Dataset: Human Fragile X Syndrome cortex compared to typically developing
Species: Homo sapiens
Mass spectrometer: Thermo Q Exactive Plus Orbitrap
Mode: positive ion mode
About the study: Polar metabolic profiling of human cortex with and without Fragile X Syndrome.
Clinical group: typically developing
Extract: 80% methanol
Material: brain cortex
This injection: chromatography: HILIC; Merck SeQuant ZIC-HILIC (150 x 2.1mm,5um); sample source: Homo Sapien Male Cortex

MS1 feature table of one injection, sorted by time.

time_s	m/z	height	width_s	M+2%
596	661.202	1.5e5	10	-
596	358.876	6.9e4	20	-
598	679.066	2.0e5	39	-
598	566.050	1.8e5	17	-
598	827.921	1.6e5	27	-
598	118.065	1.0e5	59	-
599	237.016	1.5e5	17	-
599	147.113	8.0e4	16	-
601	710.077	5.9e5	42	-
601	276.155	5.2e5	19	-
601	313.029	2.0e5	13	-
601	594.684	1.7e5	9	-
601	712.505	1.2e5	16	-
601	198.097	1.2e5	17	-
601	158.027	1.0e5	9	-
601	436.865	7.2e4	20	-
602	205.082	5.8e5	14	-
602	304.161	4.8e5	20	-
602	678.923	3.0e5	19	-
602	578.176	2.4e5	9	-
602	593.059	2.2e5	49	-
602	122.027	2.0e5	48	-
602	301.017	1.9e5	23	-
602	398.993	1.8e5	17	-
602	148.097	1.2e5	37	-
602	179.048	9.9e4	35	-
602	278.910	9.4e4	29	-
604	176.037	5.2e5	13	-
604	274.014	2.0e5	14	-
604	130.086	1.4e5	56	-
604	359.084	1.4e5	10	-
604	159.100	8.1e4	59	-
605	104.142	3.4e5	10	-
605	828.087	2.2e5	26	-
605	104.088	2.2e5	13	-
605	405.009	2.0e5	23	-
605	281.030	2.0e5	10	-
605	206.158	1.7e5	14	-
605	244.079	1.6e5	13	-
605	104.123	1.6e5	24	-
605	346.125	1.2e5	33	-
605	496.970	1.1e5	10	-
605	348.070	9.6e4	22	-
605	142.086	8.7e4	9	-
606	621.443	4.2e5	9	-
606	191.066	3.5e5	17	-
606	710.363	3.5e5	13	-
606	234.077	3.4e5	16	-
606	383.103	1.1e5	13	-
606	484.116	1.0e5	11	-
606	214.099	9.3e4	69	-
608	244.066	3.4e5	20	-
608	182.084	1.4e5	33	-
608	319.113	1.3e5	21	-
608	508.002	1.2e5	20	-
608	303.047	1.1e5	16	-
608	103.062	9.5e4	26	-
608	348.140	8.5e4	30	-
609	334.124	1.8e5	17	-
609	284.961	7.2e4	9	-
611	291.130	4.2e5	14	-
611	832.539	1.6e5	10	-
611	431.177	1.4e5	14	-
611	294.112	1.3e5	17	-
611	235.129	1.2e5	7	-
611	766.623	8.3e4	19	-
611	213.094	8.0e4	14	-
612	122.071	2.4e5	45	-
612	538.167	1.7e5	9	-
612	118.065	1.0e5	83	-
612	83.086	7.8e4	14	-
614	104.097	5.6e5	7	-
614	205.118	3.5e5	16	-
614	104.116	2.4e5	7	-
614	661.058	1.4e5	11	-
615	408.161	1.8e5	20	-
615	159.149	9.6e4	74	-
615	213.160	8.7e4	104	-
616	152.057	2.5e5	20	-
616	386.046	9.6e4	16	-
616	89.060	8.3e4	79	-
616	89.071	7.0e4	76	-
618	144.048	1.2e5	33	-
618	450.080	8.8e4	13	-
618	117.102	7.7e4	71	-
618	471.084	6.5e4	7	-
619	241.082	1.5e5	23	-
619	621.694	1.4e5	14	-
619	710.507	1.2e5	16	-
619	465.051	1.0e5	13	-
621	127.039	2.6e5	19	-
621	298.052	2.1e5	22	-
621	225.016	2.0e5	14	-
621	278.106	1.4e5	25	-
621	780.377	8.6e4	12	-
622	449.077	4.7e5	17	-
622	265.112	4.7e5	40	-
624	287.087	4.4e5	16	-
624	158.045	2.5e5	22	-
624	269.077	1.6e5	26	-
624	766.776	1.2e5	12	-
624	207.005	1.1e5	19	-
624	373.322	9.0e4	128	-
624	140.126	8.5e4	76	-
624	136.039	8.4e4	9	-
624	164.128	7.5e4	71	-
624	245.077	6.9e4	9	-
624	188.130	4.9e4	61	-
625	428.275	8.6e4	19	-
625	140.011	5.2e4	32	-
626	242.642	2.7e5	20	-
626	157.134	9.0e4	79	-
626	214.099	7.8e4	69	-
626	284.961	7.5e4	64	-
626	161.096	5.9e4	69	-
626	286.238	5.6e4	23	-
628	374.156	9.2e4	22	-
628	262.139	6.7e4	12	-
628	128.107	6.0e4	66	-
628	169.097	5.8e4	57	-
629	112.095	1.1e5	83	-
629	395.123	7.1e4	15	-
631	94.066	9.5e4	60	-
631	125.071	7.7e4	70	-
631	83.086	6.8e4	60	-
631	138.055	4.2e4	10	-
632	352.135	8.5e4	9	-
632	158.083	6.7e4	9	-
634	144.066	1.6e5	19	-
634	291.082	1.2e5	16	-
634	827.922	9.2e4	12	-
634	322.090	9.0e4	25	-
634	323.145	7.9e4	13	-
634	592.808	7.2e4	10	-
634	178.035	6.4e4	61	-
634	276.155	5.7e4	9	-
634	81.045	5.2e4	16	-
634	172.108	5.0e4	9	-
635	284.074	8.4e4	13	-
635	244.081	8.2e4	20	-
635	313.064	7.4e4	15	-
635	432.368	6.8e4	26	-
635	300.192	6.7e4	23	-
635	307.150	6.3e4	13	-
635	133.101	6.1e4	67	-
635	164.067	5.0e4	35	-
635	113.060	4.9e4	42	-
635	159.157	4.7e4	57	-
635	203.140	4.7e4	13	-
637	304.161	1.2e5	16	-
637	204.147	8.2e4	18	-
637	213.094	6.1e4	57	-
637	158.129	5.4e4	13	-
638	828.256	8.1e4	10	-
638	212.105	5.8e4	18	-
640	283.019	4.2e5	33	-
640	144.138	8.7e4	77	-
640	83.050	5.2e4	18	-
640	145.134	5.1e4	32	-
640	621.693	4.7e4	12	-
640	424.084	4.7e4	12	-
640	133.105	4.5e4	10	-
640	156.138	4.3e4	29	-
641	188.176	3.1e5	55	-
641	305.001	9.9e4	25	-
641	172.133	4.9e4	31	-
643	339.014	8.7e4	19	-
643	212.212	7.6e4	66	-
643	134.118	6.3e4	50	-
643	306.094	6.3e4	12	-
643	140.131	6.2e4	19	-
643	139.050	4.8e4	26	-
644	933.941	1.0e5	13	-
644	186.197	5.1e4	19	-
645	260.197	2.0e5	19	-
645	101.060	9.8e4	144	-
645	783.489	7.8e4	10	-
645	83.015	6.8e4	74	-
647	144.982	5.9e5	7	-
647	146.980	2.8e5	7	-
647	279.093	1.9e5	26	-
647	103.956	1.4e5	6	-
647	238.038	1.4e5	18	-
647	186.114	5.9e4	15	-
648	307.083	4.8e5	19	-
648	744.264	2.1e5	12	-
648	122.089	1.5e5	20	-
648	635.143	1.5e5	20	-
648	783.330	1.2e5	19	-
648	647.275	1.0e5	7	-
648	709.111	8.3e4	7	-
648	330.073	6.5e4	38	-
648	120.066	4.3e4	18	-
650	76.076	2.5e5	26	-
650	744.364	2.1e5	6	-
650	708.682	1.5e5	10	-
650	271.143	1.1e5	31	-
650	232.165	8.1e4	16	-
650	783.170	6.2e4	15	-
650	248.076	5.9e4	15	-
